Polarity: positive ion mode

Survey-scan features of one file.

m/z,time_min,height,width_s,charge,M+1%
141.961,1.34,2.3e1,8,-,-
377.051,1.34,2.0e1,4,-,-
310.085,1.34,1.5e1,8,-,-
145.049,1.34,1.5e1,11,-,-
424.975,1.36,2.1e1,15,-,-
115.040,1.36,1.7e1,9,-,-
116.032,1.36,8.5e0,21,-,-
198.042,1.38,1.8e1,6,-,-
456.990,1.39,2.9e1,7,-,-
261.056,1.39,1.5e1,10,-,-
384.979,1.39,1.5e1,8,-,-
131.035,1.39,1.4e1,11,-,-
457.999,1.39,1.4e1,10,-,-
502.112,1.41,1.1e1,9,-,-
451.054,1.43,2.7e1,9,-,-
470.102,1.43,2.2e1,8,-,-
734.038,1.43,2.1e1,5,-,-
367.092,1.43,2.1e1,5,-,-
382.990,1.43,1.8e1,11,-,-
143.031,1.43,1.3e1,8,-,-
429.009,1.43,1.3e1,8,-,-
591.069,1.43,1.1e1,4,-,-
116.032,1.43,8.5e0,21,-,-
310.972,1.45,2.6e1,6,-,-
168.064,1.45,1.7e1,9,-,-
294.956,1.46,2.5e1,11,-,-
100.509,1.46,1.3e1,7,-,-
296.962,1.46,1.3e1,11,-,-
154.964,1.46,1.0e1,8,-,-
568.873,1.48,2.5e1,8,-,-
304.144,1.48,1.3e1,6,-,-
438.972,1.50,2.4e1,9,-,-
524.057,1.51,2.3e1,9,-,-
231.096,1.51,2.2e1,8,-,-
175.024,1.51,2.2e1,5,-,-
111.008,1.51,2.2e1,10,-,-
186.984,1.51,1.8e1,11,-,-
147.028,1.51,1.8e1,13,-,-
703.019,1.51,1.8e1,7,-,-
652.057,1.53,2.8e1,6,-,-
654.038,1.53,2.5e1,8,-,-
665.100,1.53,2.0e1,10,-,-
332.549,1.53,2.0e1,6,-,-
590.974,1.55,2.8e1,7,2,45
424.100,1.55,2.7e1,10,-,-
678.002,1.55,1.9e1,8,-,-
720.018,1.56,2.2e1,14,-,-
1000.974,1.56,1.8e1,8,-,-
697.002,1.56,1.4e1,6,-,-
485.974,1.56,1.2e1,9,-,-
708.008,1.58,2.6e1,10,-,-
674.017,1.58,2.4e1,11,-,-
1427.980,1.58,2.1e1,8,-,-
458.006,1.58,1.9e1,7,-,-
489.986,1.58,1.5e1,12,-,-
702.996,1.58,1.3e1,9,-,-
1005.987,1.58,1.3e1,6,-,-
543.089,1.58,1.2e1,6,-,-
1052.908,1.60,1.6e1,6,-,-
658.020,1.60,1.5e1,8,-,-
1003.990,1.60,1.1e1,6,-,-
959.980,1.62,2.9e1,7,-,-
1423.982,1.62,2.8e1,9,-,-
921.021,1.62,2.8e1,7,-,-
924.028,1.62,2.6e1,6,-,-
1406.042,1.62,1.8e1,5,-,-
958.961,1.62,1.3e1,7,-,-
466.970,1.63,2.7e1,14,-,-
469.973,1.63,2.7e1,10,-,-
803.136,1.63,2.7e1,10,-,-
297.081,1.63,2.6e1,18,-,-
897.073,1.63,2.5e1,8,-,-
710.980,1.63,2.4e1,9,-,-
380.079,1.63,2.4e1,7,-,-
199.042,1.63,2.3e1,7,-,-
1059.910,1.63,2.3e1,9,-,-
770.964,1.63,2.2e1,6,-,-
592.478,1.63,1.7e1,6,-,-
499.971,1.63,1.5e1,9,-,-
1056.916,1.65,2.6e1,5,-,-
486.973,1.65,2.6e1,6,-,-
453.019,1.65,2.3e1,9,-,-
714.009,1.65,2.2e1,8,-,-
281.055,1.65,2.0e1,17,-,-
953.003,1.65,1.8e1,10,-,-
693.001,1.65,1.1e1,7,-,-
147.072,1.67,2.9e1,12,-,-
490.965,1.67,2.4e1,10,-,-
730.048,1.67,1.1e1,11,-,-
380.980,1.67,1.0e1,10,-,-
127.040,1.68,1.4e1,7,-,-
487.983,1.68,1.1e1,10,-,-
261.059,1.70,2.0e1,7,-,-
184.017,1.70,1.5e1,5,-,-
378.983,1.72,2.3e1,7,-,-
470.103,1.72,2.0e1,9,-,-
189.039,1.73,2.4e1,5,-,-
216.959,1.73,1.4e1,6,-,-
182.962,1.73,1.4e1,6,-,-
364.964,1.73,1.4e1,6,-,-
115.040,1.73,1.3e1,7,-,-
492.088,1.75,2.3e1,9,-,-
224.976,1.75,1.9e1,7,-,-
341.003,1.75,1.5e1,6,-,-
442.110,1.77,2.1e1,7,-,-
125.967,1.77,1.4e1,5,-,-
178.993,1.77,8.1e0,5,-,-
342.991,1.77,7.1e0,9,-,-
137.965,1.79,1.4e1,9,-,-
432.068,1.79,8.1e0,4,-,-
297.087,1.80,2.2e1,13,-,-
139.989,1.80,2.2e1,9,-,-
223.060,1.80,1.1e1,5,-,-
144.963,1.80,8.1e0,10,-,-
281.049,1.84,2.4e1,8,-,-
142.991,1.84,1.9e1,15,-,-
427.104,1.84,8.1e0,8,-,-
298.081,1.85,1.7e1,13,-,-
242.562,1.85,1.5e1,4,-,-
241.151,1.85,1.5e1,8,-,-
250.971,1.85,1.4e1,11,-,-
482.107,1.85,1.3e1,6,-,-
104.109,1.85,1.1e1,5,-,-
191.047,1.87,2.4e1,8,-,-
743.034,1.87,2.3e1,7,-,-
738.050,1.87,1.9e1,8,-,-
740.036,1.87,1.9e1,4,-,-
275.565,1.89,2.0e1,6,-,-
205.036,1.89,1.6e1,5,-,-
101.504,1.90,1.2e1,8,-,-
108.960,1.92,8.1e0,15,-,-
498.101,1.94,1.8e1,9,-,-
490.011,1.96,1.5e1,10,-,-
373.122,1.97,2.8e1,4,-,-
130.966,1.97,1.1e1,9,-,-
382.850,1.97,7.1e0,11,-,-
685.184,1.99,2.3e1,8,-,-
615.147,1.99,1.3e1,9,-,-
127.039,1.99,8.1e0,10,-,-
113.964,2.02,1.9e1,10,-,-
213.964,2.02,1.8e1,13,-,-
254.992,2.04,1.7e1,11,-,-
380.110,2.06,2.5e1,7,-,-
109.968,2.06,1.2e1,6,-,-
245.990,2.06,1.1e1,8,-,-
169.978,2.07,6.1e0,10,-,-
178.989,2.09,7.1e0,7,-,-
194.946,2.09,4.1e0,6,-,-
154.967,2.11,2.6e1,27,-,-
213.968,2.11,2.3e1,7,-,-
153.964,2.11,7.1e0,11,-,-
613.167,2.13,2.5e1,7,-,-
101.507,2.14,2.1e1,15,-,-
425.092,2.14,7.1e0,6,-,-
128.955,2.16,1.1e1,8,-,-
411.010,2.16,1.0e1,12,-,-
144.969,2.16,9.7e0,7,-,-
386.846,2.19,7.6e0,9,-,-
148.067,2.19,6.9e0,9,-,-
182.961,2.21,2.2e1,17,-,-
100.959,2.21,1.3e1,7,-,-
126.968,2.21,1.1e1,8,-,-
178.998,2.21,9.1e0,7,-,-
124.960,2.21,8.1e0,15,-,-
183.965,2.21,7.1e0,7,-,-
144.065,2.23,2.6e1,4,-,-
321.049,2.23,2.2e1,7,-,-
215.974,2.23,2.2e1,5,-,-
171.986,2.23,1.2e1,5,-,-
289.974,2.23,1.1e1,8,-,-
176.972,2.24,2.1e1,4,-,-
128.952,2.24,1.9e1,31,-,-
382.837,2.24,1.2e1,15,-,-
116.948,2.24,4.7e0,9,-,-
203.053,2.26,2.6e1,9,-,-
297.084,2.26,2.1e1,15,-,-
130.967,2.26,1.5e1,6,-,-
236.943,2.26,7.6e0,7,-,-
165.979,2.26,6.1e0,8,-,-
142.992,2.28,2.5e1,24,-,-
141.989,2.28,1.5e1,11,-,-
188.975,2.28,1.0e1,8,-,-
213.960,2.28,7.1e0,11,-,-
147.956,2.30,1.6e1,12,-,-
175.060,2.30,7.1e0,9,-,-
330.830,2.30,6.1e0,8,-,-
125.968,2.31,2.1e1,10,-,-
114.961,2.31,1.8e1,5,-,-
298.089,2.31,1.1e1,9,-,-
110.980,2.31,1.0e1,13,-,-
130.052,2.33,1.1e1,10,-,-
103.966,2.33,9.1e0,17,-,-
102.969,2.33,5.8e0,9,-,-
466.106,2.35,1.5e1,9,-,-
381.828,2.35,8.1e0,9,-,-
613.163,2.36,1.3e1,8,-,-
281.054,2.36,1.2e1,13,-,-
241.994,2.36,1.1e1,7,-,-
124.962,2.36,7.1e0,8,-,-
304.840,2.38,4.1e0,7,-,-
102.507,2.40,6.1e0,6,-,-
128.033,2.43,6.1e0,8,-,-
130.968,2.45,1.6e1,9,-,-
185.995,2.45,1.3e1,8,-,-
538.127,2.45,7.1e0,5,-,-
127.968,2.45,6.1e0,9,-,-
187.923,2.48,4.1e0,4,-,-
147.950,2.50,1.3e1,14,-,-
493.982,2.50,1.2e1,6,-,-
365.189,2.52,9.1e0,7,-,-
165.982,2.52,9.1e0,10,-,-
391.285,2.53,9.1e0,6,-,-
408.112,2.55,2.7e1,5,-,-
298.855,2.55,9.1e0,7,-,-
113.965,2.57,2.7e1,29,-,-
108.512,2.57,7.1e0,7,-,-
133.976,2.58,2.7e1,31,-,-
182.962,2.58,2.5e1,13,-,-
223.065,2.58,1.6e1,12,-,-
126.967,2.58,1.1e1,10,-,-
110.974,2.58,9.1e0,12,-,-
103.961,2.58,8.1e0,11,-,-
527.962,2.58,4.1e0,8,-,-
253.957,2.58,3.0e0,10,-,-
158.084,2.60,2.6e1,9,-,-
100.012,2.62,2.4e1,45,-,-
158.006,2.62,9.1e0,12,-,-
424.087,2.62,8.1e0,8,-,-
104.108,2.62,4.1e0,6,-,-
111.018,2.64,9.8e0,8,-,-
306.898,2.64,7.1e0,6,-,-
282.054,2.64,4.1e0,4,-,-
495.969,2.65,3.2e0,6,-,-
113.962,2.67,2.8e1,22,-,-
298.086,2.69,1.0e1,17,-,-
102.508,2.69,8.1e0,7,-,-
114.968,2.72,2.0e1,11,-,-
108.962,2.72,1.2e1,10,-,-
126.971,2.72,1.0e1,6,-,-
493.979,2.74,1.3e1,8,-,-
100.119,2.74,8.1e0,6,-,-
153.129,2.74,6.1e0,4,-,-
158.082,2.75,2.1e1,7,-,-
307.574,2.77,1.0e1,12,-,-
110.982,2.77,7.4e0,10,-,-
147.949,2.79,1.6e1,12,-,-
156.969,2.81,1.6e1,18,-,-
153.955,2.81,1.0e1,13,-,-
363.973,2.82,1.9e1,4,-,-
100.114,2.82,1.6e1,3,-,-
178.987,2.86,1.4e1,28,-,-
188.975,2.87,5.1e0,8,-,-
297.077,2.89,2.4e1,5,-,-
119.958,2.89,1.2e1,11,-,-
313.913,2.91,1.2e1,9,-,-
156.989,2.91,1.2e1,5,-,-
118.958,2.91,8.1e0,7,-,-
126.965,2.92,9.1e0,13,-,-
223.060,2.92,7.5e0,9,-,-
161.969,2.94,1.2e1,8,-,-
146.063,2.94,1.1e1,5,-,-
109.966,2.94,7.1e0,22,-,-
111.018,2.96,1.6e1,5,-,-
125.965,2.98,2.4e1,16,-,-
147.945,2.99,1.1e1,9,-,-
211.431,3.01,8.1e0,5,-,-
118.970,3.03,1.1e1,11,-,-
307.575,3.04,8.1e0,12,-,-
113.965,3.06,2.4e1,14,-,-
495.963,3.09,1.0e1,4,-,-
229.151,3.09,1.0e1,8,-,-
493.971,3.11,2.2e1,11,-,-
102.507,3.11,7.1e0,22,-,-
493.982,3.13,2.2e1,10,-,-
384.845,3.15,1.0e1,11,-,-
313.905,3.16,7.1e0,7,-,-
108.961,3.18,1.4e1,11,-,-
146.055,3.18,1.3e1,7,-,-
297.082,3.20,1.5e1,16,-,-
457.230,3.20,1.2e1,8,-,-
103.964,3.20,9.1e0,9,-,-
161.968,3.20,8.1e0,9,-,-
188.977,3.20,5.1e0,7,-,-
101.009,3.21,2.3e1,21,-,-
130.968,3.21,1.0e1,9,-,-
158.001,3.23,1.0e1,14,-,-
111.021,3.25,1.7e1,10,-,-
116.966,3.25,1.4e1,7,-,-
144.970,3.25,1.3e1,5,-,-
113.965,3.26,2.7e1,6,-,-
133.973,3.26,2.4e1,9,-,-
182.959,3.26,1.8e1,11,-,-
128.955,3.26,1.5e1,8,-,-
383.836,3.26,7.1e0,15,-,-
101.507,3.28,2.5e1,28,-,-
135.970,3.28,1.4e1,5,-,-
495.976,3.28,7.1e0,4,-,-
714.087,3.33,2.4e1,6,-,-
235.538,3.35,2.4e1,5,-,-
378.992,3.37,2.8e1,3,-,-
532.062,3.37,1.8e1,8,-,-
254.967,3.37,1.6e1,6,-,-
154.966,3.43,2.1e1,5,-,-
182.961,3.45,2.2e1,17,-,-
101.008,3.47,2.5e1,16,-,-
111.021,3.47,2.4e1,5,-,-
142.990,3.50,2.8e1,10,-,-
125.963,3.50,2.1e1,8,-,-
381.839,3.50,1.1e1,10,-,-
108.516,3.50,1.0e1,15,-,-
667.079,3.52,2.5e1,9,-,-
133.973,3.52,2.4e1,10,-,-
100.961,3.52,2.0e1,12,-,-
102.506,3.52,8.1e0,12,-,-
211.429,3.52,7.1e0,8,-,-
313.901,3.54,1.4e1,7,-,-
146.066,3.54,8.1e0,9,-,-
128.030,3.54,7.1e0,7,-,-
185.992,3.57,8.1e0,6,-,-
119.957,3.59,1.5e1,14,-,-
506.975,3.59,1.0e1,5,-,-
386.835,3.59,8.1e0,7,-,-
103.964,3.61,1.3e1,10,-,-
125.967,3.62,2.4e1,14,-,-
551.049,3.62,1.3e1,7,-,-
157.998,3.64,1.2e1,7,-,-
112.955,3.64,1.2e1,14,-,-
153.958,3.66,9.2e0,18,-,-
161.970,3.66,6.1e0,6,-,-
156.990,3.67,1.3e1,13,-,-
128.952,3.69,1.4e1,28,-,-
871.106,3.72,2.6e1,4,-,-
307.079,3.74,1.3e1,7,-,-
187.921,3.76,7.4e0,6,-,-
369.114,3.77,2.7e1,17,-,-
124.959,3.77,1.5e1,5,-,-
145.051,3.81,1.7e1,11,-,-
1344.381,3.83,1.5e1,7,-,-
112.960,3.83,1.4e1,15,-,-
182.962,3.84,2.4e1,6,-,-
108.963,3.86,1.9e1,24,-,-
281.050,3.86,1.0e1,7,-,-
147.959,3.86,9.1e0,8,-,-
130.968,3.88,1.8e1,18,-,-
297.081,3.88,1.4e1,14,-,-
126.969,3.88,1.1e1,19,-,-
298.854,3.91,7.2e0,6,-,-
135.971,3.96,1.7e1,15,-,-
1258.358,3.96,1.4e1,5,-,-
176.966,3.98,2.2e1,5,-,-
109.970,3.98,1.1e1,17,-,-
178.986,4.00,1.8e1,7,-,-
142.991,4.03,2.1e1,29,-,-
108.516,4.03,7.1e0,9,-,-
130.967,4.05,1.7e1,17,-,-
313.906,4.05,1.2e1,9,-,-
158.001,4.05,1.1e1,12,-,-
124.960,4.05,9.1e0,9,-,-
146.957,4.06,8.2e0,9,-,-
182.964,4.08,2.2e1,10,-,-
112.013,4.08,8.1e0,10,-,-
223.994,4.08,7.5e0,10,-,-
178.990,4.10,1.6e1,5,-,-
112.956,4.10,7.6e0,5,-,-
125.965,4.12,2.6e1,30,-,-
339.110,4.12,2.1e1,4,-,-
100.959,4.12,1.6e1,21,-,-
386.840,4.12,8.6e0,9,-,-
185.977,4.17,1.7e1,7,-,-
772.089,4.23,2.5e1,6,-,-
160.075,4.23,1.9e1,4,-,-
737.065,4.23,1.3e1,9,-,-
490.038,4.25,2.7e1,5,-,-
731.109,4.25,2.3e1,4,-,-
627.141,4.25,2.1e1,6,-,-
692.098,4.29,2.2e1,4,-,-
297.084,4.29,1.5e1,19,-,-
187.922,4.29,1.2e1,9,-,-
128.951,4.30,2.3e1,7,-,-
182.962,4.30,2.1e1,27,-,-
130.965,4.30,1.9e1,13,-,-
110.977,4.30,1.0e1,9,-,-
380.841,4.30,8.1e0,6,-,-
135.969,4.32,1.5e1,20,-,-
102.506,4.32,1.3e1,13,-,-
1344.375,4.32,7.1e0,10,-,-
739.196,4.34,2.1e1,4,-,-
112.959,4.34,1.1e1,11,-,-
153.959,4.34,8.1e0,9,-,-
382.844,4.35,1.0e1,6,-,-
146.062,4.35,6.1e0,9,-,-
108.964,4.37,1.6e1,12,-,-
119.958,4.39,1.7e1,33,-,-
100.960,4.39,1.4e1,8,-,-
109.970,4.40,1.0e1,13,-,-
135.973,4.42,1.7e1,11,-,-
743.228,4.42,1.7e1,7,-,-
300.854,4.42,9.1e0,8,-,-
142.992,4.44,1.7e1,8,-,-
124.956,4.44,1.1e1,15,-,-
